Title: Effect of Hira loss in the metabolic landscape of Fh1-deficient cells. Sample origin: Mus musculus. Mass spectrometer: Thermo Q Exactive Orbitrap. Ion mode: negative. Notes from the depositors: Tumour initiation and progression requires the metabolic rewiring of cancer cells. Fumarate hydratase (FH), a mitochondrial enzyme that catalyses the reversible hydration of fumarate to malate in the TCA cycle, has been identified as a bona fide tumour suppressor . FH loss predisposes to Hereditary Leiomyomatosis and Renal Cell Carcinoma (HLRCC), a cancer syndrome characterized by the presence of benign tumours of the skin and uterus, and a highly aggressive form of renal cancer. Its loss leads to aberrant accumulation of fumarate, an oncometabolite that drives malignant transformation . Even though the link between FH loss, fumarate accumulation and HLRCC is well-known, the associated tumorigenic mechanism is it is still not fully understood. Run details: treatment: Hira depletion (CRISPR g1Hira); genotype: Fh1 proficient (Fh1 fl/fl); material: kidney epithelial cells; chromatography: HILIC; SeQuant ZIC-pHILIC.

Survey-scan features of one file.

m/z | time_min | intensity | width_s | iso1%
125.900 | 21.17 | 9.8e4 | 6 | -
93.035 | 21.19 | 1.1e6 | 8 | -
138.020 | 21.19 | 7.3e5 | 24 | -
76.970 | 21.23 | 2.6e5 | 155 | -
125.900 | 21.25 | 1.0e5 | 5 | -
235.954 | 21.27 | 4.3e5 | 93 | -
313.932 | 21.27 | 2.1e5 | 74 | -
78.919 | 21.31 | 3.9e5 | 61 | -
93.035 | 21.33 | 9.8e5 | 5 | -
96.970 | 21.34 | 7.4e5 | 21 | -
219.165 | 21.34 | 8.3e4 | 92 | -
154.948 | 21.42 | 6.1e5 | 59 | -
80.917 | 21.42 | 4.1e5 | 14 | -
125.900 | 21.42 | 1.5e5 | 12 | -
224.763 | 21.44 | 1.5e5 | 90 | -
125.900 | 21.52 | 1.5e5 | 6 | -
146.966 | 21.58 | 2.3e5 | 85 | -
171.848 | 21.60 | 1.2e5 | 86 | -
219.187 | 21.68 | 8.7e4 | 14 | -
139.007 | 21.70 | 1.0e6 | 5 | -
80.965 | 21.70 | 2.7e5 | 48 | -
105.936 | 21.74 | 4.7e5 | 77 | -
125.900 | 21.74 | 1.9e5 | 20 | -
219.187 | 21.80 | 9.1e4 | 63 | -
139.007 | 21.82 | 1.0e6 | 28 | -
222.765 | 21.84 | 1.8e5 | 110 | -
228.932 | 21.84 | 1.2e5 | 151 | -
220.767 | 21.90 | 8.8e4 | 84 | -
93.035 | 21.95 | 1.1e6 | 58 | -
138.020 | 21.95 | 7.6e5 | 58 | -
125.900 | 22.01 | 1.6e5 | 31 | -
105.936 | 22.21 | 3.8e5 | 22 | -
80.917 | 22.25 | 2.4e5 | 21 | -
73.029 | 22.41 | 4.3e5 | 153 | -
125.900 | 22.49 | 1.5e5 | 7 | -
85.029 | 22.64 | 3.2e5 | 181 | -
125.900 | 22.64 | 1.5e5 | 21 | -
93.035 | 22.72 | 1.1e6 | 14 | -
80.917 | 22.72 | 2.2e5 | 25 | -
106.041 | 22.78 | 8.3e4 | 15 | -
129.092 | 22.86 | 9.3e5 | 216 | -
219.185 | 22.86 | 8.7e4 | 35 | -
125.900 | 22.96 | 1.5e5 | 13 | -
154.948 | 23.00 | 4.6e5 | 13 | -
93.035 | 23.16 | 1.1e6 | 34 | -
138.020 | 23.19 | 8.2e5 | 61 | -
404.189 | 23.19 | 9.4e4 | 55 | -
219.165 | 23.23 | 8.4e4 | 66 | -
139.007 | 23.37 | 9.6e5 | 15 | -
125.900 | 23.43 | 1.5e5 | 39 | -
93.035 | 23.49 | 1.1e6 | 9 | -
129.092 | 23.49 | 9.9e5 | 101 | -
76.970 | 23.49 | 1.7e5 | 31 | -
93.035 | 23.59 | 1.1e6 | 13 | -
139.007 | 23.73 | 1.0e6 | 21 | -
139.007 | 23.80 | 1.0e6 | 11 | -
125.900 | 23.80 | 1.4e5 | 6 | -
93.035 | 23.90 | 1.1e6 | 9 | -
76.970 | 23.90 | 1.8e5 | 14 | -
125.900 | 23.92 | 1.4e5 | 22 | -
219.187 | 23.96 | 9.2e4 | 72 | -
138.020 | 24.02 | 8.0e5 | 21 | -
93.035 | 24.06 | 1.1e6 | 9 | -
219.187 | 24.06 | 8.5e4 | 8 | -
139.007 | 24.08 | 9.9e5 | 13 | -
138.020 | 24.12 | 7.5e5 | 7 | -
93.035 | 24.20 | 1.1e6 | 27 | -
87.045 | 24.20 | 1.0e6 | 183 | -
138.020 | 24.28 | 7.9e5 | 7 | -
125.900 | 24.28 | 1.3e5 | 9 | -
106.041 | 24.43 | 1.4e5 | 9 | -
139.007 | 24.45 | 1.0e6 | 20 | -
103.999 | 24.55 | 5.7e5 | 113 | -
125.900 | 24.57 | 1.5e5 | 22 | -
219.165 | 24.59 | 8.8e4 | 57 | -
93.035 | 24.69 | 1.1e6 | 11 | -
138.020 | 24.69 | 8.2e5 | 31 | -
125.900 | 24.81 | 1.3e5 | 14 | -
